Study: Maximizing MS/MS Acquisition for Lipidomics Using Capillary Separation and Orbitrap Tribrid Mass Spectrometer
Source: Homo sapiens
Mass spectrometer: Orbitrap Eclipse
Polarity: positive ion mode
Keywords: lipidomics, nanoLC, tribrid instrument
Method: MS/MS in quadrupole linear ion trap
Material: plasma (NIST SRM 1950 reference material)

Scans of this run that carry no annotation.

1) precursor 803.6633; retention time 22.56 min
m/z	Height
744.566	0.07
620.542	0.29
619.540	0.04
521.227	0.13
184.108	1.00
146.890	0.07
86.077	0.09

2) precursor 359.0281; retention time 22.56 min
m/z	Height
345.962	0.36
344.004	0.38
342.058	0.93
325.953	0.75
162.935	0.10
142.106	0.05
99.970	0.04
99.034	0.09
92.020	0.26
91.103	0.90
75.001	0.06
74.040	0.35
72.946	1.00

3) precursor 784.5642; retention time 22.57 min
m/z	Height
186.094	0.12
185.013	0.18
184.080	1.00
86.058	0.07

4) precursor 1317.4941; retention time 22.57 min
m/z	Height
800.030	0.10
757.997	0.10
676.083	0.61
675.633	0.06
675.012	0.10
648.910	0.64
647.966	0.23
630.867	0.07
623.741	0.06
619.724	0.06
616.930	1.00
616.249	0.08
615.700	0.18
607.914	0.09
589.937	0.15
588.831	0.11
574.894	0.43
573.927	0.06
563.804	0.12
561.776	0.08
548.920	0.06
547.853	0.15
547.415	0.06
546.742	0.09
532.776	0.07
521.837	0.11
504.910	0.07
490.731	0.15

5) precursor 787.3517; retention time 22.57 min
m/z	Height
315.368	0.03
310.372	0.26
267.294	0.53
266.262	0.03
184.112	1.00
113.997	0.04
109.123	0.04
86.041	0.07
83.117	0.03
80.980	0.03
71.064	0.04

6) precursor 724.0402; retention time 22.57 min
m/z	Height
665.498	0.53
664.542	0.14
541.560	1.00
540.528	0.33
146.935	0.08
86.082	0.11

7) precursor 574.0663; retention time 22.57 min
m/z	Height
572.437	0.03
529.964	0.40
490.280	0.04
489.860	0.05
461.873	0.06
440.894	0.06
434.119	0.10
433.334	0.05
426.088	0.04
408.118	0.03
383.717	0.12
378.016	0.03
355.669	0.09
313.167	0.04
242.764	0.04
216.086	0.04
202.151	0.04
184.059	0.03
114.033	0.27
102.135	0.07
80.986	0.04
70.030	1.00

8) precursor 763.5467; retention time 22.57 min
m/z	Height
622.437	0.20
580.357	0.12
185.998	0.04
185.098	0.19
184.094	1.00
124.927	0.04
104.109	0.03
86.076	0.10

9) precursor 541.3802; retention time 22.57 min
m/z	Height
485.384	0.85
429.296	1.00
373.194	0.08
341.313	0.04

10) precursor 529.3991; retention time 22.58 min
m/z	Height
511.427	0.18
417.279	0.04
184.113	1.00
86.040	0.05

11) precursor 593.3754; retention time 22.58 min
m/z	Height
537.355	0.21
481.298	0.36
431.210	0.03
425.387	0.04
425.065	0.05
375.214	0.58
319.118	0.30
263.044	0.08
184.086	0.11
119.119	1.00
104.085	0.05

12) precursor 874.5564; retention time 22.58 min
m/z	Height
844.550	0.08
693.543	0.04
578.375	0.35
577.757	0.09
577.271	0.42
576.245	0.19
546.383	0.05
484.240	0.05
483.492	0.04
483.183	0.03
466.380	0.55
465.410	0.73
464.317	0.55
407.187	0.04
406.190	0.10
405.220	0.06
300.344	0.04
185.997	0.07
185.088	0.16
184.127	0.77
163.011	0.04
124.944	0.05
105.069	0.22
104.128	1.00
86.042	0.26

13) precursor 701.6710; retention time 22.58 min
m/z	Height
683.625	0.04
500.577	0.06
262.258	0.08
183.917	1.00
104.978	0.05
99.852	0.06
98.086	0.03

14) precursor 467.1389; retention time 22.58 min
m/z	Height
450.092	0.08
434.097	0.69
433.049	0.05
411.296	0.03
363.956	1.00
362.983	0.60
362.006	0.54
360.987	0.10
347.978	0.04
346.004	0.19
345.014	0.11
343.950	0.05
329.792	0.03
228.053	0.04
227.064	0.04
168.909	0.07
168.071	0.03
166.958	0.03
152.176	0.04
151.077	0.06
149.992	0.04
148.880	0.05
93.051	0.07
92.030	0.05
91.103	0.10
75.055	0.05
73.984	0.06
72.927	0.11

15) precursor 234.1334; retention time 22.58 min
m/z	Height
217.110	1.00
216.062	0.03
206.111	0.06
178.150	0.04
173.066	0.79
155.051	0.72
150.117	0.04
147.166	0.05
122.127	0.07
116.948	0.04
111.048	0.45
108.990	0.04
98.955	0.10
93.077	0.07
89.057	0.09
82.997	0.15
71.045	0.06
57.041	0.11
54.984	0.10
44.906	0.16

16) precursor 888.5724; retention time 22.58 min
m/z	Height
842.820	0.04
590.345	0.16
482.348	0.09
464.363	1.00
405.341	0.11
310.194	0.04
299.163	0.13
267.193	0.05
184.011	0.55
125.019	0.08
104.087	0.81
86.098	0.14

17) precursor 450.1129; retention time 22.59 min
m/z	Height
364.034	1.00
363.089	0.78
362.036	0.72
360.981	0.12
355.105	0.04
348.046	0.05
346.135	0.25
345.002	0.05
343.989	0.09
330.002	0.05
328.833	0.05
228.064	0.05
208.838	0.07
184.025	0.05
169.051	0.08
167.951	0.11
167.061	0.06
151.085	0.09
149.982	0.10
149.003	0.15
141.088	0.14
99.038	0.11
92.991	0.16
92.022	0.10
91.064	0.21
75.023	0.16
73.954	0.09
72.920	0.26

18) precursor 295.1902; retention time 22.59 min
m/z	Height
227.035	0.14
225.066	1.00
221.114	0.04
91.011	0.21
72.946	0.22
56.970	0.11

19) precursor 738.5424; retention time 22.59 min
m/z	Height
681.985	0.04
681.491	0.59
681.083	0.04
680.430	0.03
616.554	0.05
557.490	0.12
501.458	0.05
186.106	0.04
185.049	0.13
184.031	1.00
162.968	0.29
87.001	0.04
86.041	0.25

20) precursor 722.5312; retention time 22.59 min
m/z	Height
669.581	0.04
663.488	0.03
615.596	0.05
610.265	0.03
554.178	0.05
539.509	0.03
498.794	0.03
434.786	0.06
425.970	0.06
395.330	0.04
369.361	0.07
368.352	0.08
333.346	0.03
311.237	0.10
286.237	0.04
207.071	0.03
185.968	0.04
185.051	0.14
184.127	1.00
132.999	0.05
123.134	0.03

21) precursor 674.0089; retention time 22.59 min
m/z	Height
632.076	0.23
615.052	0.32
614.697	0.19
565.086	0.32
550.217	1.00
549.815	0.87
548.532	0.19
530.663	0.31
522.761	0.23
508.558	0.23
508.118	0.27
507.718	0.20
502.908	0.18
491.259	0.18
490.052	0.60
481.121	0.19
480.673	0.32
466.052	0.72
464.485	0.20
460.762	0.63
438.854	0.63
423.732	0.80
391.813	0.20
381.815	0.79
381.356	0.30
354.061	0.34
184.029	0.58
169.941	0.23

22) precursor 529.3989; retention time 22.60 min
m/z	Height
512.373	0.24
418.221	0.03
369.316	0.07
185.057	0.23
184.025	1.00
105.083	0.18
104.037	0.61
86.021	0.04

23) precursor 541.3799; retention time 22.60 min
m/z	Height
507.377	0.04
486.410	1.00
485.363	0.13
483.304	0.25
430.298	0.68
429.280	0.18
374.204	0.05
342.364	0.15
341.353	0.12
340.271	0.07
184.095	0.08
123.021	0.03
104.111	0.19
102.123	0.12
88.093	0.03

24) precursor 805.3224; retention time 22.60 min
m/z	Height
622.547	0.06
523.294	0.08
310.341	0.10
267.268	0.30
185.093	0.14
184.064	1.00
86.059	0.06

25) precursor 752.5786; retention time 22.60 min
m/z	Height
693.480	0.46
569.537	0.96
547.522	0.35
439.291	0.07
184.128	1.00
146.902	0.51

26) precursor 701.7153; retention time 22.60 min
m/z	Height
683.634	0.10
624.483	0.03
500.480	0.10
183.932	1.00

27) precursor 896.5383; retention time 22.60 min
m/z	Height
896.525	0.12
837.524	0.38
713.496	0.04
598.355	0.18
539.317	0.87
486.443	0.12
464.386	0.09
445.184	0.07
433.256	0.25
427.234	1.00
415.248	0.22
405.252	0.07
305.980	0.05
299.142	0.07
184.034	0.08
86.105	0.11

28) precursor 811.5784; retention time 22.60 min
m/z	Height
551.609	0.26
550.494	0.04
549.474	0.04
186.061	0.08
184.965	0.20
184.066	1.00
86.114	0.06

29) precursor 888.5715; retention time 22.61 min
m/z	Height
843.676	0.15
804.487	0.16
698.072	0.09
621.527	0.20
591.666	0.13
590.323	0.19
545.703	0.07
540.351	0.08
521.167	0.19
483.326	0.12
465.936	0.11
465.312	0.87
464.313	0.52
463.995	0.15
406.457	0.11
406.125	0.10
405.298	0.10
299.212	0.09
264.296	0.10
184.996	0.11
184.125	0.91
183.818	0.08
155.074	0.09
124.886	0.09
105.057	0.31
104.073	1.00
102.071	0.31
86.111	0.32

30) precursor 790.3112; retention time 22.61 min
m/z	Height
773.327	0.56
723.457	0.18
664.492	0.21
608.497	0.10
540.531	0.22
535.039	0.26
534.418	0.14
533.888	0.40
491.077	0.61
490.098	1.00
489.596	0.12
313.390	0.11
311.302	0.04
295.316	0.29
294.356	0.12
269.247	0.40
268.265	0.21
185.016	0.11
184.117	0.44
168.064	0.04
112.145	0.05
111.119	0.05
98.101	0.07
86.080	0.09
83.048	0.15
73.898	0.04
70.963	0.08
69.080	0.18

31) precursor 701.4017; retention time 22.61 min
m/z	Height
184.033	1.00

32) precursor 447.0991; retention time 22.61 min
m/z	Height
431.093	0.07
361.011	1.00
360.047	0.18
359.061	0.19
345.052	0.06
343.037	0.20
341.094	0.04
326.982	0.08
227.115	0.05
225.105	0.07
169.108	0.06
167.087	0.12
150.969	0.06
149.974	0.03
148.984	0.19
93.084	0.04
91.084	0.20
74.987	0.05
73.060	0.26

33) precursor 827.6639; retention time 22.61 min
m/z	Height
827.660	0.07
644.496	0.16
550.521	0.59
549.756	0.06
549.399	0.06
184.048	1.00
146.939	0.03
86.097	0.07

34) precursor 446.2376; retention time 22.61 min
m/z	Height
430.133	0.06
359.995	1.00
359.064	0.32
344.001	0.05
342.033	0.18
341.053	0.06
326.036	0.08
226.058	0.05
225.050	0.06
168.069	0.07
167.052	0.13
150.076	0.08
149.064	0.16
92.061	0.06
91.052	0.23
74.047	0.06
73.072	0.27

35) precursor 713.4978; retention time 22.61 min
m/z	Height
679.593	0.03
534.520	0.07
518.533	0.03
516.400	0.11
441.220	0.04
314.368	0.12
272.219	0.03
262.171	0.28
240.210	0.05
184.044	1.00
133.088	0.11
86.121	0.05

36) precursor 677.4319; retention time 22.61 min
m/z	Height
186.068	0.11
185.084	0.31
184.092	1.00
86.067	0.04

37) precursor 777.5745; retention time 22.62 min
m/z	Height
718.428	0.05
594.499	0.18
186.028	0.24
185.042	0.37
184.084	1.00
146.911	0.04

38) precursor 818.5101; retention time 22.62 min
m/z	Height
759.876	0.05
759.436	0.56
635.501	0.20
597.644	0.04
582.205	0.05
490.006	0.08
291.060	0.05
184.080	1.00
162.909	0.35
97.109	0.04
86.102	0.21

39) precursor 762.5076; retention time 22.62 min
m/z	Height
621.576	0.99
490.116	0.03
237.154	0.05
186.036	0.03
184.977	0.08
184.099	1.00
146.939	0.04
131.080	0.05
121.105	0.03
105.052	0.04
95.039	0.05
93.118	0.05
81.085	0.03
78.977	0.03

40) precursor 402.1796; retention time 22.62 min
m/z	Height
385.372	0.06
347.227	0.11
314.161	0.16
300.059	0.14
299.139	0.09
296.134	0.49
295.086	0.16
291.238	0.05
240.021	0.29
239.033	0.16
228.109	0.05
227.102	0.08
226.074	0.59
225.047	0.38
222.062	0.20
221.058	0.17
185.048	0.11
171.161	0.14
168.068	0.08
167.047	0.07
156.985	0.07
149.957	0.07
149.068	0.09
129.001	0.07
100.064	0.27
99.011	1.00
73.014	0.08
56.999	0.06

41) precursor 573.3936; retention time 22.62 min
m/z	Height
556.314	0.06
555.474	0.06
517.450	0.09
489.362	0.22
461.231	0.04
433.286	1.00
377.261	0.19
368.192	0.12
314.244	0.06
285.142	0.09
184.008	0.04

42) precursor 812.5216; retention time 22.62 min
m/z	Height
753.892	0.03
753.433	0.12
552.466	0.04
551.497	0.03
314.160	0.04
185.951	0.05
184.966	0.10
184.041	1.00
162.892	0.06

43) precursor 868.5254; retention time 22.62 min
m/z	Height
809.642	0.19
761.566	0.07
749.678	0.04
685.500	0.19
664.526	0.04
589.598	0.04
570.829	0.03
568.630	0.04
563.588	0.06
528.913	0.05
528.242	0.05
425.328	0.04
405.450	0.04
368.917	0.03
368.410	0.03
314.745	0.04
292.725	0.04
285.285	0.06
283.348	0.08
267.318	0.04
262.289	0.09
203.150	0.04
183.947	1.00
162.918	0.16
137.177	0.03
125.018	0.04
95.037	0.06
86.078	0.24

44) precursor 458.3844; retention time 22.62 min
m/z	Height
441.355	0.08
402.450	0.06
402.108	0.09
384.798	0.05
329.293	0.06
315.161	0.07
311.066	0.04
308.344	0.37
297.205	0.04
291.274	0.05
217.106	0.07
203.115	0.33
202.075	0.05
199.064	0.22
185.126	0.10
181.018	0.41
167.025	0.05
153.048	0.16
139.078	0.04
127.142	1.00
119.081	0.07
109.060	0.14
107.009	0.05
97.119	0.04
88.105	0.07
85.071	0.04
71.055	0.09
56.892	0.06

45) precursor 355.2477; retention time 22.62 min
m/z	Height
337.299	0.05
285.002	1.00
277.148	0.05
269.007	0.17
267.114	0.11
249.130	0.15
225.086	0.04
221.112	0.05
175.019	0.03
165.190	0.05
155.075	0.03
149.019	0.05
137.025	0.03
135.049	0.04
133.156	0.03
127.140	0.06
123.004	0.05
109.117	0.06
97.027	0.03
95.048	0.11
91.037	0.68
83.079	0.04
81.056	0.06
72.985	0.61
70.962	0.08
69.035	0.04
67.070	0.06
57.003	0.23

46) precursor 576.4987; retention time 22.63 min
m/z	Height
559.466	0.17
541.866	0.06
482.202	0.09
464.824	0.06
464.332	1.00
405.218	0.15
279.198	0.31
266.328	0.09
237.247	0.05
219.124	0.06
209.160	0.06
184.028	0.75
163.010	0.08
151.185	0.06
137.115	0.09
135.097	0.07
125.120	0.06
123.095	0.08
121.147	0.11
104.044	0.79
97.029	0.09
96.057	0.06
95.035	0.38
86.098	0.19
83.079	0.14
81.060	0.25
68.938	0.08
67.044	0.13

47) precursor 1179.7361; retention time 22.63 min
m/z	Height
1046.669	0.05
1018.208	0.06
970.312	0.05
870.696	0.06
852.799	0.08
724.754	0.09
716.668	0.06
708.793	0.09
708.479	0.15
605.877	0.14
564.541	0.05
547.292	0.05
546.676	0.41
546.317	0.11
528.574	0.13
516.826	0.05
516.304	0.07
440.151	0.07
437.234	0.09
424.002	0.05
282.236	0.13
274.334	0.05
264.301	1.00
244.754	0.05
146.936	0.06
120.992	0.09
104.029	0.09
95.101	0.06

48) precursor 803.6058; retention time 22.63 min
m/z	Height
746.563	0.05
622.554	0.12
523.261	0.03
310.265	0.21
267.243	0.61
185.062	0.15
184.117	1.00

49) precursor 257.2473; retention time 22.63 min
m/z	Height
240.133	0.18
230.180	0.17
223.180	0.11
215.987	0.13
211.957	0.09
202.177	0.20
201.222	0.10
181.042	0.12
163.121	0.08
154.941	0.08
148.883	0.10
145.973	0.10
135.947	0.09
123.070	0.21
108.998	0.10
103.037	0.23
97.969	0.09
95.124	0.14
88.998	0.24
85.066	0.18
83.104	0.22
78.979	0.08
72.049	0.10
71.058	0.38
69.995	0.13
68.988	0.30
57.999	0.65
56.965	1.00

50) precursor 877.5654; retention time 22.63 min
m/z	Height
877.559	0.29
694.595	0.13
600.626	1.00
599.494	0.15
579.332	0.15
578.602	0.20
578.299	0.11
577.239	0.11
576.292	0.07
532.248	0.10
483.212	0.07
467.191	0.07
466.429	0.11
466.124	0.12
465.705	0.12
465.252	0.35
464.824	0.09
464.244	0.09
401.117	0.06
314.326	0.28
313.223	0.09
185.958	0.07
184.044	0.36
146.856	0.06
105.036	0.18
104.092	0.41
88.021	0.12
86.065	0.08

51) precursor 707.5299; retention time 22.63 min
m/z	Height
648.572	0.11
524.534	0.17
427.225	0.04
230.061	0.07
186.068	0.17
185.103	0.32
184.104	1.00
86.005	0.06
